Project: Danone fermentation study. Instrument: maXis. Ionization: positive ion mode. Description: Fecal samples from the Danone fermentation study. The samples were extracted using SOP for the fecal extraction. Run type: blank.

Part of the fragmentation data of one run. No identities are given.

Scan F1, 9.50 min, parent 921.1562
919.6337 [36]
917.1179 [27]
916.6074 [33]
911.6221 [26]
790.9998 [29]
789.9949 [67]
677.9708 [83]
565.9646 [36]
453.9453 [33]
331.7244 [20]
313.1976 [40]
291.2148 [24]
273.1916 [30]
250.9185 [25]
248.9141 [22]
247.9351 [23]
245.9400 [27]
244.1624 [23]
233.1710 [73]
215.1442 [22]
186.1213 [20]
176.1444 [24]
175.1343 [88]
159.1376 [20]
117.0928 [100]
115.0801 [19]
101.0943 [21]
81.0319 [31]

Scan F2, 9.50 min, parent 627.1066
625.4077 [68]
625.3114 [28]
623.3599 [28]
622.4477 [32]
621.7352 [36]
603.8934 [27]
585.4133 [42]
525.8535 [30]
389.2430 [33]
302.2131 [41]
291.8354 [27]
286.9955 [32]
273.2047 [52]
267.1741 [68]
258.1498 [26]
247.8499 [32]
244.1611 [34]
233.1737 [55]
228.7920 [26]
190.8998 [100]
186.1260 [48]
175.1335 [76]
117.0908 [73]
81.0326 [35]

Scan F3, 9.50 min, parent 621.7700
619.4407 [15]
619.3703 [100]
619.0925 [13]
618.7488 [17]
618.1060 [8]
574.3815 [11]
525.2991 [11]
467.8131 [7]
340.3595 [7]
339.1485 [9]
333.1993 [8]
307.1686 [7]
305.8835 [8]
302.2072 [14]
273.1890 [20]
264.8734 [7]
255.1619 [9]
247.8321 [14]
244.1722 [13]
215.1441 [33]
209.9148 [7]
195.0855 [7]
190.9016 [14]
186.1278 [7]
176.1369 [8]
117.0895 [31]
99.0789 [8]
81.0279 [11]

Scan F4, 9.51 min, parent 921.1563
918.9739 [27]
918.1282 [18]
917.6288 [17]
917.1204 [37]
916.6010 [13]
789.9827 [75]
735.4885 [13]
677.9677 [41]
565.9693 [24]
545.9616 [17]
487.3157 [16]
418.2833 [13]
331.2291 [13]
321.9271 [18]
291.2132 [24]
273.1880 [21]
273.1493 [14]
250.9151 [19]
247.9321 [20]
244.1664 [58]
233.1748 [53]
229.9266 [19]
215.1507 [15]
186.1259 [23]
175.1345 [65]
117.0907 [100]
99.0790 [21]
87.0416 [14]

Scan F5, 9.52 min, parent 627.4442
625.4137 [29]
623.5432 [19]
608.8359 [20]
585.3975 [22]
583.9013 [17]
577.6840 [17]
545.8907 [19]
543.9645 [17]
525.8597 [16]
505.3387 [17]
408.7556 [17]
337.0986 [24]
306.2112 [19]
303.2065 [17]
267.1703 [17]
267.0909 [18]
190.8996 [100]
187.1326 [23]
186.1266 [51]
99.0816 [26]
87.0459 [45]

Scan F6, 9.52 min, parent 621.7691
619.4226 [34]
619.3704 [100]
618.7367 [8]
574.3730 [11]
573.3701 [9]
545.3900 [12]
467.3060 [17]
457.8130 [9]
409.2810 [8]
408.3225 [8]
364.3792 [9]
360.2511 [8]
325.2065 [10]
284.8116 [8]
283.8019 [9]
273.1922 [11]
267.1714 [19]
260.8933 [12]
244.1677 [13]
229.1467 [8]
190.8992 [12]
186.1278 [22]
176.1253 [12]
175.1336 [15]
117.0909 [15]
108.0854 [8]
87.0456 [9]
81.0333 [17]

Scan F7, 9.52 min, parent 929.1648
929.1713 [100]
926.2296 [9]
921.5611 [9]
901.5790 [7]
880.2458 [11]
874.9086 [7]
844.5339 [8]
843.5469 [16]
837.0336 [9]
757.5267 [10]
605.4485 [9]
572.9217 [7]
447.2870 [9]
429.2826 [7]
393.0120 [7]
380.2652 [8]
367.1422 [7]
337.1080 [10]
271.2074 [9]
261.1842 [8]
233.1738 [16]
215.1376 [8]
159.1425 [10]
157.1234 [7]
117.0899 [31]
108.0776 [7]
101.0974 [13]
87.0354 [8]

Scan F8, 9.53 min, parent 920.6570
917.1340 [24]
916.6212 [42]
790.9811 [26]
789.9941 [100]
678.9700 [31]
677.9722 [55]
565.9591 [29]
454.9344 [35]
453.9460 [49]
451.9496 [31]
429.2798 [23]
389.2717 [44]
321.9311 [32]
302.2020 [22]
273.1842 [49]
270.7101 [24]
247.9330 [64]
244.1667 [64]
233.1772 [52]
215.1438 [74]
215.1149 [24]
186.1247 [53]
176.1345 [27]
175.1339 [59]
117.0923 [96]
101.0958 [40]
99.0815 [30]
87.0418 [29]

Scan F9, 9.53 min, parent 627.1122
627.1149 [29]
625.2770 [35]
621.7764 [26]
621.4307 [31]
613.9189 [24]
563.3692 [24]
495.3401 [23]
371.2787 [23]
337.0978 [24]
301.1998 [21]
267.1767 [25]
248.1732 [25]
247.8287 [31]
244.1698 [30]
233.1655 [20]
215.1454 [40]
190.8978 [100]
186.1236 [45]
175.1310 [62]
117.0924 [47]
101.0970 [25]

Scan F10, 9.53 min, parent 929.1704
929.1746 [100]
927.2794 [20]
927.1914 [57]
926.5919 [21]
926.1832 [19]
925.1987 [22]
920.6573 [17]
912.0052 [19]
911.6042 [18]
895.6356 [18]
844.0681 [45]
819.1572 [17]
795.5522 [25]
737.4910 [22]
679.4619 [17]
678.4404 [21]
593.3920 [22]
566.3936 [23]
389.2663 [18]
337.1044 [26]
333.0621 [18]
331.2169 [17]
214.1378 [18]
193.0479 [19]
175.1342 [29]
134.1380 [23]
117.0915 [37]
81.0309 [31]

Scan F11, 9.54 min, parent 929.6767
929.6656 [100]
926.6812 [53]
926.5776 [21]
922.0366 [25]
920.6566 [27]
897.4117 [23]
878.6120 [26]
875.9506 [20]
795.5485 [21]
769.3221 [19]
712.1569 [23]
601.9022 [21]
601.3965 [20]
591.4868 [27]
493.8661 [18]
407.3040 [20]
337.2111 [18]
337.1015 [26]
327.7505 [20]
291.2145 [28]
233.1744 [48]
215.1485 [26]
176.1334 [28]
175.1342 [46]
133.0878 [20]
119.0328 [19]
117.0926 [39]
81.0249 [29]

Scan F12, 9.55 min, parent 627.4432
625.9129 [23]
625.4061 [76]
625.3156 [34]
624.3700 [23]
623.1171 [24]
621.4199 [24]
513.2611 [46]
383.6798 [27]
351.2398 [23]
346.9954 [25]
331.2228 [31]
311.2230 [46]
255.1600 [30]
247.8295 [42]
244.1653 [37]
233.1769 [55]
190.8986 [100]
186.1252 [54]
163.1475 [23]
157.1174 [35]
140.0788 [25]
123.0545 [24]
117.0884 [59]
81.0291 [54]

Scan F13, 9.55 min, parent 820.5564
820.5561 [100]
818.5750 [23]
818.0875 [9]
817.0637 [6]
816.5682 [16]
798.5677 [10]
797.5415 [6]
789.8110 [7]
765.2010 [11]
764.3989 [6]
764.1664 [9]
670.9639 [6]
535.4756 [7]
447.3202 [7]
383.9850 [6]
355.2466 [9]
353.2305 [7]
337.1163 [6]
248.1788 [7]
189.1304 [6]
182.1227 [8]
175.1322 [18]
158.1062 [7]
157.1207 [10]
117.9552 [7]
115.0772 [7]
99.0820 [6]
83.0819 [7]

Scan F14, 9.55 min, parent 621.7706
620.0878 [6]
619.8675 [6]
619.3724 [100]
619.0700 [12]
617.9597 [7]
573.3589 [17]
513.2569 [6]
502.4990 [6]
409.2652 [9]
401.1291 [7]
390.2350 [6]
389.7913 [7]
389.2565 [9]
365.1308 [8]
342.2097 [6]
313.1067 [6]
303.7112 [6]
273.6938 [9]
267.1778 [11]
255.1617 [7]
247.8327 [6]
244.1619 [20]
233.1741 [7]
195.7896 [8]
190.8965 [16]
175.1376 [10]
117.0916 [26]
115.0721 [7]

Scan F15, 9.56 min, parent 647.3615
647.3646 [100]
622.4230 [4]
604.8161 [4]
588.5399 [4]
583.8708 [4]
566.6469 [6]
539.7657 [4]
480.1115 [5]
477.7545 [5]
386.7579 [4]
372.2558 [5]
365.1375 [5]
338.1057 [8]
337.1045 [81]
337.0700 [8]
337.0259 [4]
333.1317 [4]
311.1099 [6]
275.0860 [5]
273.1862 [4]
227.7984 [5]
195.8111 [6]
190.9021 [4]
186.1270 [4]
170.0547 [4]
166.1027 [4]
162.9017 [4]
87.0462 [10]

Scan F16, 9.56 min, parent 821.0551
821.0528 [100]
819.0859 [13]
818.5748 [37]
818.0742 [36]
817.8520 [5]
816.9521 [6]
798.5698 [5]
798.0509 [12]
797.5601 [17]
777.5283 [8]
769.0292 [10]
734.4749 [7]
476.6947 [7]
404.2712 [6]
337.1194 [9]
297.2370 [6]
293.2215 [5]
286.8611 [6]
215.1592 [8]
201.0270 [5]
190.9112 [6]
173.0794 [6]
159.1452 [7]
157.1237 [6]
137.0698 [6]
99.0810 [15]
97.0618 [6]
81.0717 [6]

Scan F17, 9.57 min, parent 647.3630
647.3639 [47]
645.4237 [2]
338.1090 [8]
337.1057 [100]
281.2241 [2]
240.9590 [2]
185.1191 [2]

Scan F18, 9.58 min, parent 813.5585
813.5644 [100]
812.0438 [13]
809.7617 [6]
809.6985 [7]
792.0417 [6]
728.4986 [8]
727.9682 [12]
543.3669 [6]
537.2774 [11]
536.2729 [14]
535.2714 [48]
534.2628 [10]
507.2723 [10]
475.2822 [6]
462.2313 [9]
448.2166 [8]
429.2817 [8]
337.1045 [10]
293.2007 [8]
284.7113 [9]
235.1607 [8]
233.1740 [9]
206.1372 [6]
186.1223 [6]
157.1217 [13]
115.0766 [9]
99.0800 [25]
87.0432 [13]

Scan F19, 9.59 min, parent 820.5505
820.5531 [100]
818.5776 [42]
818.0770 [49]
817.6034 [5]
817.4784 [3]
816.6016 [6]
816.5612 [3]
806.4651 [3]
798.5731 [3]
797.5538 [7]
795.5714 [3]
768.5139 [3]
701.4924 [4]
429.2815 [6]
337.1031 [7]
337.0578 [4]
316.8584 [3]
313.2243 [4]
293.2043 [3]
291.2161 [4]
235.1581 [5]
233.1769 [6]
206.1363 [5]
190.9016 [9]
157.1213 [16]
115.0746 [8]
108.0892 [3]
99.0787 [6]

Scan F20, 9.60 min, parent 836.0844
836.0813 [100]
834.5673 [6]
834.1082 [26]
833.6688 [5]
833.6046 [18]
833.5502 [8]
833.1954 [7]
833.1191 [24]
784.4719 [7]
783.8722 [12]
783.8433 [13]
783.5229 [10]
783.1907 [6]
782.8540 [20]
754.5255 [6]
648.2975 [7]
587.5618 [5]
496.8751 [5]
351.2483 [7]
338.1161 [7]
337.1075 [22]
331.2287 [5]
293.7147 [5]
244.1583 [5]
243.1564 [5]
233.1790 [12]
157.1211 [8]
81.0317 [7]

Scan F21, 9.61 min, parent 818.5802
818.5772 [98]
817.0654 [18]
816.5814 [29]
816.0672 [77]
815.5620 [87]
815.0385 [100]
814.9482 [18]
814.5466 [72]
799.0659 [18]
798.0631 [45]
792.0400 [13]
771.0316 [13]
768.5275 [12]
537.2825 [25]
535.2697 [41]
469.3133 [22]
366.1595 [12]
365.1326 [14]
339.1002 [13]
338.1191 [14]
291.2204 [19]
267.1827 [13]
206.1446 [15]
190.9018 [12]
185.1192 [12]
159.1385 [23]
157.1289 [26]
87.0423 [28]

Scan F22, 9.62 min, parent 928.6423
928.6412 [100]
926.6660 [15]
926.1660 [24]
925.1183 [8]
910.8113 [10]
909.6027 [8]
908.6248 [34]
908.1106 [26]
907.6147 [63]
879.0970 [11]
805.5322 [8]
796.5341 [9]
707.4443 [8]
533.3264 [10]
515.3224 [8]
495.2130 [9]
417.2581 [13]
374.2617 [9]
365.1339 [9]
351.2444 [9]
287.6989 [9]
261.1795 [13]
255.1606 [11]
175.1315 [10]
136.1268 [8]
88.0452 [10]
87.0429 [58]
81.0307 [8]

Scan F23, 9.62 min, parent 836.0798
836.0841 [100]
834.1109 [4]
833.6106 [17]
833.1093 [18]
784.1746 [5]
783.8474 [7]
783.5352 [9]
783.2051 [5]
782.8404 [5]
761.5567 [5]
664.5078 [3]
612.4277 [4]
558.2694 [5]
557.2630 [7]
492.2629 [4]
474.0001 [4]
413.2815 [4]
337.1059 [13]
313.1593 [3]
302.2099 [4]
291.2133 [4]
273.1955 [4]
264.1818 [6]
238.1315 [4]
195.1525 [3]
159.1259 [4]
157.1213 [6]
87.0460 [3]

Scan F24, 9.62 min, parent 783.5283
783.5349 [100]
781.8710 [29]
781.7933 [7]
781.5263 [35]
781.3585 [7]
781.2043 [24]
780.5056 [10]
779.9764 [6]
779.8900 [8]
779.5299 [15]
775.5618 [8]
769.6399 [7]
762.5240 [7]
603.4081 [7]
559.9016 [7]
496.3345 [9]
447.2918 [7]
403.7714 [6]
383.2679 [6]
371.2476 [7]
345.2190 [6]
337.1060 [14]
297.1633 [6]
285.2048 [8]
273.1890 [6]
228.1354 [7]
87.0461 [20]

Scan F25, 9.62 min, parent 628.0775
628.0743 [100]
626.4006 [27]
623.8625 [10]
621.4267 [10]
613.0795 [9]
585.4041 [10]
562.8946 [10]
524.3453 [9]
514.2450 [10]
505.3400 [10]
438.7849 [9]
345.2374 [18]
342.1977 [9]
296.1865 [10]
291.2269 [12]
271.1985 [9]
257.2570 [9]
255.1525 [11]
215.1281 [9]
208.9118 [17]
200.1262 [18]
190.9004 [27]
186.1253 [13]
175.1335 [11]
124.0963 [12]
123.9443 [9]
117.0901 [11]
87.0459 [26]

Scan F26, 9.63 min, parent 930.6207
930.6203 [100]
928.6483 [35]
928.3549 [1]
928.1454 [26]
927.5991 [1]
926.6911 [1]
926.1451 [2]
909.1318 [2]
908.6276 [4]
908.1183 [10]
907.6098 [7]
884.6210 [1]
880.2661 [1]
878.5966 [2]
589.3573 [2]
487.3162 [2]
341.1830 [2]
337.1034 [2]
315.2045 [1]
287.6841 [2]
287.1909 [1]
261.1660 [1]
258.1629 [2]
255.1555 [2]
203.1261 [2]
117.0898 [5]
88.0469 [2]
87.0435 [12]

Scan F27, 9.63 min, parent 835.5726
835.5799 [100]
833.6057 [24]
833.0968 [13]
814.5692 [4]
784.2067 [5]
783.8734 [4]
783.5241 [6]
783.2027 [9]
782.8531 [4]
757.5313 [5]
756.9821 [4]
689.4562 [4]
409.2980 [4]
339.1217 [4]
338.1055 [5]
337.1030 [6]
337.0142 [4]
331.7358 [4]
287.1948 [3]
258.1643 [6]
233.1813 [6]
179.9796 [4]
175.1330 [8]
134.1390 [4]
119.0881 [4]
117.0850 [4]
87.0453 [5]
81.0311 [6]

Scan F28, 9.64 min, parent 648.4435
648.4415 [40]
646.9330 [6]
646.8260 [2]
646.7921 [2]
646.4194 [7]
645.2706 [2]
642.2868 [2]
641.3459 [2]
598.3633 [3]
545.3633 [3]
496.3352 [3]
437.2202 [2]
338.1076 [13]
337.1053 [100]
325.9005 [2]
267.8369 [2]
244.1621 [3]
233.1777 [4]
190.0341 [2]
186.1247 [5]
175.1320 [5]
157.1201 [2]
117.0928 [5]
108.0851 [2]
101.0788 [2]
87.0465 [4]
81.0325 [6]

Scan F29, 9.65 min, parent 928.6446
928.6458 [100]
926.6790 [5]
926.6259 [4]
926.2456 [3]
926.1677 [9]
925.6642 [16]
909.1263 [6]
908.6187 [8]
908.1196 [20]
907.6185 [20]
859.3972 [4]
845.0843 [3]
820.5681 [3]
765.4935 [4]
761.5345 [3]
475.2829 [7]
417.2490 [4]
403.2778 [3]
365.1346 [3]
293.7165 [3]
291.2142 [5]
258.1689 [4]
229.1436 [3]
203.1290 [5]
186.1313 [3]
157.1179 [4]
99.0802 [3]
87.0438 [21]

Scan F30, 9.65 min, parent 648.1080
648.1112 [60]
646.4761 [3]
646.4229 [7]
642.5753 [3]
640.7382 [3]
640.4565 [2]
620.4450 [3]
560.8199 [2]
505.3411 [3]
371.2343 [2]
338.1127 [10]
337.1057 [100]
331.2168 [3]
325.8888 [3]
305.8645 [3]
291.2149 [3]
273.1835 [4]
244.1677 [4]
186.1219 [4]
157.1262 [5]
117.0928 [6]

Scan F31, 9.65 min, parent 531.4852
531.4903 [100]
529.3956 [3]
529.3365 [3]
529.2758 [3]
487.2671 [2]
486.2982 [2]
430.7306 [2]
394.2669 [4]
365.1411 [4]
365.0160 [2]
363.1603 [2]
339.1626 [2]
325.7162 [3]
322.8828 [2]
306.1729 [2]
305.1047 [3]
293.2165 [3]
281.3014 [3]
268.1341 [2]
249.9207 [4]
237.0825 [3]
226.9457 [2]
208.9169 [3]
192.8893 [2]
190.9027 [4]
187.0578 [2]
137.0475 [3]
130.9996 [3]

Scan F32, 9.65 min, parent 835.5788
835.5767 [100]
833.6060 [23]
833.0900 [16]
832.8981 [3]
824.7093 [3]
783.5240 [7]
783.2001 [5]
782.8597 [9]
753.5289 [3]
713.9813 [3]
699.5609 [3]
670.9661 [3]
665.6738 [3]
559.5573 [3]
531.4859 [3]
355.1311 [3]
337.1107 [8]
299.8629 [3]
264.0844 [3]
244.1688 [3]
236.1602 [3]
229.1341 [5]
215.1515 [3]
207.1191 [3]
157.1221 [5]
117.0906 [3]
97.0885 [3]
87.0441 [7]

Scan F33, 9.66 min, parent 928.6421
928.6389 [100]
926.6980 [8]
926.6484 [7]
926.1551 [11]
925.6621 [21]
924.1327 [4]
909.6170 [4]
908.6193 [9]
908.1208 [26]
907.6086 [22]
879.1071 [4]
878.5967 [4]
843.5413 [5]
822.5330 [4]
417.2414 [4]
337.1099 [5]
258.1667 [8]
233.1808 [4]
203.1326 [7]
200.1205 [5]
198.0873 [4]
175.1306 [4]
145.0847 [7]
117.0892 [5]
115.0745 [4]
88.0502 [3]
87.0429 [24]

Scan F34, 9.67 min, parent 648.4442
648.4438 [70]
633.3136 [3]
613.7350 [3]
563.3876 [3]
487.3239 [2]
448.2913 [3]
418.9527 [2]
364.2425 [2]
338.1082 [13]
337.1049 [100]
337.0433 [4]
335.2213 [2]
325.2174 [3]
286.8587 [2]
286.1914 [3]
273.1880 [3]
267.8498 [2]
265.8584 [2]
247.8297 [2]
244.1676 [4]
186.1270 [3]
175.1325 [3]
157.1064 [4]
117.0906 [5]
115.0744 [3]
87.0450 [3]
81.0304 [9]

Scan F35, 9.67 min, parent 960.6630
960.6605 [100]
959.1430 [6]
958.6907 [26]
958.5031 [4]
958.3245 [5]
958.1890 [18]
957.9792 [4]
957.6987 [3]
952.2808 [3]
933.6734 [3]
930.5964 [3]
852.1408 [3]
850.7696 [3]
817.6116 [3]
816.1027 [3]
688.9169 [3]
617.4351 [3]
603.3885 [3]
526.7167 [3]
524.6850 [3]
506.3289 [3]
392.1971 [3]
387.2379 [3]
337.0970 [4]
302.6872 [3]
233.1755 [7]
117.0904 [9]
87.0457 [4]

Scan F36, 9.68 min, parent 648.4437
648.4436 [100]
646.9308 [6]
646.4249 [5]
645.4594 [3]
640.4360 [5]
603.4070 [3]
389.2593 [3]
338.1110 [14]
337.1037 [98]
337.0175 [4]
327.8409 [3]
325.2098 [5]
302.2152 [5]
273.1960 [3]
271.1534 [3]
248.1650 [3]
242.2311 [3]
233.1731 [3]
228.8130 [4]
216.1543 [3]
215.1461 [4]
186.1220 [4]
175.1370 [5]
117.0929 [5]

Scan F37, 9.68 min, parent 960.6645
960.6631 [100]
959.0461 [3]
958.7914 [2]
958.6890 [11]
958.3342 [4]
958.1891 [18]
957.9974 [2]
957.6384 [4]
957.3057 [4]
957.1791 [2]
955.4084 [2]
931.6219 [5]
931.1035 [3]
929.4919 [2]
877.9340 [3]
873.0659 [4]
835.0179 [2]
816.2548 [2]
795.5447 [2]
793.5028 [2]
656.4443 [3]
337.1027 [4]
313.1982 [2]
302.2206 [2]
244.1621 [2]
190.8997 [2]
186.1210 [2]
117.0936 [4]

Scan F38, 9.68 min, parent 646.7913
644.5281 [9]
643.5670 [5]
641.9438 [6]
621.4189 [5]
587.5802 [6]
524.3041 [7]
487.3192 [7]
479.3142 [5]
428.1276 [7]
338.1036 [9]
337.1038 [100]
308.8139 [6]
273.1830 [8]
244.1670 [12]
233.1772 [14]
215.1411 [11]
186.1269 [8]
175.1346 [9]
117.0927 [15]
101.0972 [8]
99.0824 [7]
87.0447 [6]
81.0300 [6]

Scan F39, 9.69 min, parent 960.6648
960.6689 [100]
958.6865 [22]
958.5967 [3]
958.1852 [19]
958.0251 [2]
957.6732 [7]
957.3160 [3]
957.1774 [2]
955.8472 [2]
937.6292 [2]
931.1257 [2]
930.6180 [4]
921.6085 [2]
873.5742 [3]
872.5735 [3]
853.6097 [2]
737.5067 [2]
578.0583 [2]
429.2823 [3]
398.2748 [2]
371.2437 [3]
337.1022 [3]
233.1622 [2]
215.1416 [3]
186.1281 [2]
175.1337 [4]
115.0777 [2]
87.0446 [3]

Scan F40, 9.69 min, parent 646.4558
581.7208 [8]
569.9075 [7]
563.3896 [9]
467.3189 [16]
389.2455 [11]
338.1055 [13]
337.1032 [100]
315.0834 [7]
234.1746 [8]
201.0051 [8]
186.1261 [24]
117.0902 [54]
76.0808 [8]

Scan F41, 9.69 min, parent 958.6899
958.6918 [100]
957.1692 [27]
956.6221 [15]
955.7126 [22]
950.2033 [21]
931.6349 [15]
930.6278 [15]
908.5865 [17]
899.3804 [23]
874.0992 [27]
873.5944 [52]
873.0995 [22]
872.5801 [43]
852.5425 [17]
816.9062 [14]
789.1769 [16]
787.0428 [23]
737.5081 [16]
446.3540 [20]
365.2708 [19]
334.9854 [15]
302.7105 [29]
290.7341 [15]
273.1794 [25]
190.9059 [18]
175.1317 [49]
133.0829 [19]
87.0393 [19]

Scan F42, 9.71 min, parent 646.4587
631.6914 [6]
603.0911 [8]
554.3896 [6]
389.2700 [14]
371.2380 [6]
360.2441 [5]
343.2195 [5]
338.1044 [9]
337.1067 [100]
337.0486 [6]
322.2060 [8]
313.7102 [7]
306.1946 [7]
273.1854 [6]
269.0417 [6]
267.1807 [7]
247.8313 [8]
215.1464 [10]
214.0375 [6]
186.1242 [15]
175.1338 [17]
150.9431 [7]
117.0901 [20]

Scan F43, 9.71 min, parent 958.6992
958.6852 [100]
957.1801 [55]
957.0276 [14]
955.6982 [14]
955.5853 [15]
950.6575 [13]
941.8060 [17]
930.6349 [19]
898.9356 [19]
892.9944 [12]
873.0907 [14]
855.1935 [12]
793.5333 [14]
787.6857 [12]
786.6706 [13]
621.4214 [17]
436.2646 [12]
349.2613 [16]
337.0991 [19]
311.2184 [13]
298.1877 [15]
291.2172 [24]
190.9076 [12]
175.1321 [19]
110.8532 [12]
88.0461 [14]
87.0434 [15]
81.0309 [24]

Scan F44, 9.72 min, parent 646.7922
646.7968 [11]
643.5722 [7]
643.4844 [8]
344.8997 [8]
337.1050 [100]
337.0464 [7]
331.2292 [9]
305.8682 [8]
273.7059 [8]
273.1925 [13]
247.8333 [12]
233.1749 [12]
215.1429 [16]
186.1246 [16]
176.1353 [7]
175.1360 [11]
138.9154 [7]
117.0919 [65]
101.0940 [8]
99.0798 [6]
87.0438 [10]

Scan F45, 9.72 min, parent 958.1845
958.1877 [100]
956.6182 [28]
956.2015 [27]
955.7021 [35]
954.9587 [27]
953.7618 [36]
953.6486 [25]
949.6903 [30]
945.6752 [24]
937.1171 [24]
899.2940 [23]
894.6077 [27]
874.0892 [32]
873.1049 [40]
872.6068 [37]
854.5656 [24]
796.5574 [23]
785.6793 [25]
563.3788 [22]
447.2963 [26]
421.9802 [24]
371.1285 [25]
337.1088 [35]
213.1169 [22]
190.9055 [26]
175.1389 [45]
117.0951 [62]
87.0460 [44]

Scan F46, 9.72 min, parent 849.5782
849.5772 [100]
847.5977 [18]
847.0912 [37]
846.8791 [6]
846.5889 [12]
846.1010 [9]
845.6119 [14]
827.0865 [13]
826.5734 [8]
821.2010 [6]
807.5203 [7]
806.0463 [9]
805.5244 [34]
767.5129 [6]
748.4805 [7]
676.0073 [7]
599.3048 [8]
546.3690 [10]
487.3211 [9]
458.7372 [6]
385.0284 [7]
337.1123 [10]
323.1898 [7]
233.1810 [10]
215.1668 [6]
117.0908 [9]
99.0803 [10]
87.0441 [11]

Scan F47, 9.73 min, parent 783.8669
783.8676 [100]
782.2783 [7]
782.1965 [25]
781.8826 [43]
781.7714 [6]
781.5364 [28]
781.2115 [20]
781.0934 [7]
780.7039 [7]
780.5264 [9]
777.5446 [7]
769.7865 [7]
767.8544 [7]
763.0244 [6]
762.5071 [10]
742.9709 [9]
705.4955 [10]
699.9778 [7]
597.4318 [6]
371.9111 [7]
358.8320 [6]
302.2044 [9]
291.2166 [9]
273.1885 [12]
117.0920 [14]
87.0440 [23]
81.0305 [7]

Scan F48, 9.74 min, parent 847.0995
847.0987 [37]
845.5826 [26]
845.0894 [72]
844.7717 [11]
844.5635 [75]
844.3383 [10]
844.0621 [63]
843.7182 [11]
843.5597 [100]
841.9044 [9]
827.0812 [30]
826.5854 [27]
820.5605 [13]
808.0636 [15]
805.5305 [12]
798.5530 [12]
789.7020 [10]
775.4814 [10]
677.4090 [12]
670.7936 [10]
590.0371 [10]
371.0901 [14]
365.1404 [18]
313.1852 [13]
215.1407 [10]
180.8672 [13]
157.1194 [16]
87.0460 [14]

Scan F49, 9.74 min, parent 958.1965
958.1856 [100]
956.1626 [7]
954.3209 [9]
936.6426 [15]
909.6283 [7]
907.5727 [9]
898.9603 [8]
872.5767 [12]
794.4965 [7]
793.5151 [9]
790.4962 [7]
619.3853 [7]
487.3435 [8]
426.0017 [11]
401.4055 [9]
366.9247 [7]
329.1800 [9]
313.2251 [8]
302.8243 [7]
206.9243 [7]
198.1355 [7]
197.1153 [7]
190.9024 [7]
175.1317 [11]
173.1250 [8]
117.0900 [36]
99.0800 [10]
87.0430 [15]

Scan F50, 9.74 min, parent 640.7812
638.6183 [35]
638.5236 [26]
638.4305 [40]
637.7686 [22]
637.4141 [38]
514.8743 [24]
496.8253 [26]
447.2943 [30]
381.0967 [23]
338.1104 [30]
323.1954 [27]
313.1985 [32]
311.2954 [33]
305.9930 [22]
291.2262 [22]
273.1845 [24]
235.1485 [22]
234.1752 [34]
233.1753 [61]
215.1474 [56]
193.1353 [30]
175.1311 [39]
157.1036 [40]
117.0921 [100]
109.0881 [28]
99.0795 [52]
87.0427 [26]
81.0309 [24]

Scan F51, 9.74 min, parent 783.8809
783.8801 [100]
782.3623 [10]
782.2323 [21]
781.8770 [26]
781.5320 [36]
781.1993 [27]
780.4948 [7]
778.4141 [6]
776.2429 [7]
767.7849 [7]
750.4974 [7]
698.4572 [6]
680.2358 [6]
658.6039 [8]
525.3608 [7]
482.3279 [6]
450.7435 [8]
449.2091 [6]
429.2925 [6]
337.1063 [8]
313.2014 [12]
287.6853 [8]
271.1217 [6]
200.1250 [7]
175.1324 [14]
117.0933 [17]
115.0751 [7]
87.0441 [27]
